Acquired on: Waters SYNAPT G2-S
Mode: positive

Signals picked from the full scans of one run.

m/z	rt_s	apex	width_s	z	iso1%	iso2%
337.137	199	1.1e3	20	-	-	-
195.897	199	1.1e3	15	-	-	-
173.065	199	9.2e2	15	-	-	-
279.137	199	8.7e2	24	-	-	-
219.121	199	7.8e2	15	-	-	-
465.135	199	5.8e2	52	-	-	-
173.970	199	5.6e2	15	-	-	-
121.056	199	4.9e2	15	-	-	-
194.103	199	4.7e2	15	-	-	-
279.072	204	1.3e3	15	-	-	-
423.096	204	1.3e3	20	-	-	-
126.962	204	1.1e3	15	-	-	-
123.071	204	1.0e3	15	-	-	-
151.064	204	1.0e3	15	-	-	-
211.115	204	9.5e2	20	-	-	-
235.113	204	8.1e2	20	-	-	-
181.058	204	7.7e2	15	-	-	-
209.923	204	6.9e2	15	-	-	-
142.955	204	6.9e2	15	-	-	-
175.098	204	6.8e2	15	-	-	-
159.105	204	6.7e2	15	-	-	-
299.138	204	5.9e2	15	-	-	-
217.084	204	5.6e2	37	-	-	-
191.926	204	5.4e2	15	-	-	-
192.934	204	4.0e2	15	-	-	-
121.092	208	1.2e3	15	-	-	-
107.077	208	1.0e3	15	-	-	-
295.165	208	9.8e2	15	-	-	-
471.149	208	8.0e2	29	-	-	-
455.153	208	7.9e2	29	-	-	-
267.138	208	7.5e2	25	-	-	-
453.136	208	6.3e2	32	-	-	-
217.105	208	5.8e2	62	-	-	-
140.058	208	5.1e2	15	-	-	-
114.963	208	4.2e2	15	-	-	-
156.066	208	4.0e2	15	-	-	-
139.988	219	1.4e3	40	-	-	-
153.055	219	1.4e3	17	-	-	-
173.078	219	1.1e3	40	-	-	-
161.096	219	9.5e2	57	-	-	-
253.179	219	7.8e2	24	-	-	-
166.085	219	6.9e2	40	-	-	-
158.961	219	6.8e2	20	-	-	-
309.165	219	6.2e2	29	-	-	-
408.134	219	4.6e2	20	-	-	-
121.101	224	1.3e3	17	-	-	-
429.175	224	1.2e3	40	-	-	-
167.107	224	1.2e3	13	-	-	-
211.131	224	1.0e3	32	-	-	-
251.163	224	9.8e2	37	-	-	-
267.158	224	9.3e2	17	-	-	-
205.085	224	8.6e2	17	-	-	-
477.133	224	7.3e2	33	-	-	-
465.171	224	6.8e2	20	-	-	-
381.115	224	6.3e2	20	-	-	-
221.153	224	5.8e2	37	-	-	-
279.157	224	5.6e2	37	-	-	-
291.156	224	4.4e2	33	-	-	-
421.109	228	1.0e3	20	-	-	-
413.264	228	1.0e3	37	-	-	-
335.146	228	9.9e2	33	-	-	-
194.118	228	9.3e2	20	-	-	-
312.082	228	8.4e2	37	-	-	-
277.141	228	7.9e2	29	-	-	-
307.151	228	7.8e2	32	-	-	-
321.168	228	5.0e2	20	-	-	-
115.965	233	1.3e3	40	-	-	-
221.079	233	1.3e3	24	-	-	-
279.093	233	1.1e3	40	-	-	-
209.939	233	9.2e2	37	-	-	-
125.986	233	7.6e2	37	-	-	-
116.951	233	6.8e2	37	-	-	-
173.983	233	6.4e2	37	-	-	-
156.078	233	6.3e2	32	-	-	-
467.183	233	5.9e2	20	-	-	-
131.951	233	4.8e2	42	-	-	-
313.077	233	4.1e2	20	-	-	-
144.992	236	1.3e3	37	-	-	-
100.957	236	8.9e2	37	-	-	-
191.940	236	7.4e2	37	-	-	-
142.966	236	7.2e2	37	-	-	-
141.983	236	6.6e2	37	-	-	-
271.116	236	4.7e2	15	-	-	-
236.938	236	4.3e2	33	-	-	-
337.159	236	4.2e2	24	-	-	-
303.169	240	1.4e3	12	-	-	-
247.095	240	1.3e3	29	-	-	-
126.971	240	1.2e3	40	-	-	-
235.131	240	7.9e2	32	-	-	-
469.204	240	7.6e2	32	-	-	-
445.110	240	4.3e2	40	-	-	-
456.190	240	4.2e2	29	-	-	-
148.112	244	1.4e3	40	-	-	-
467.153	244	1.3e3	29	-	-	-
192.948	244	7.2e2	37	-	-	-
114.971	244	6.8e2	40	-	-	-
130.967	244	6.1e2	65	-	-	-
349.035	244	5.7e2	29	-	-	-
135.080	248	1.2e3	25	-	-	-
291.120	248	1.0e3	40	-	-	-
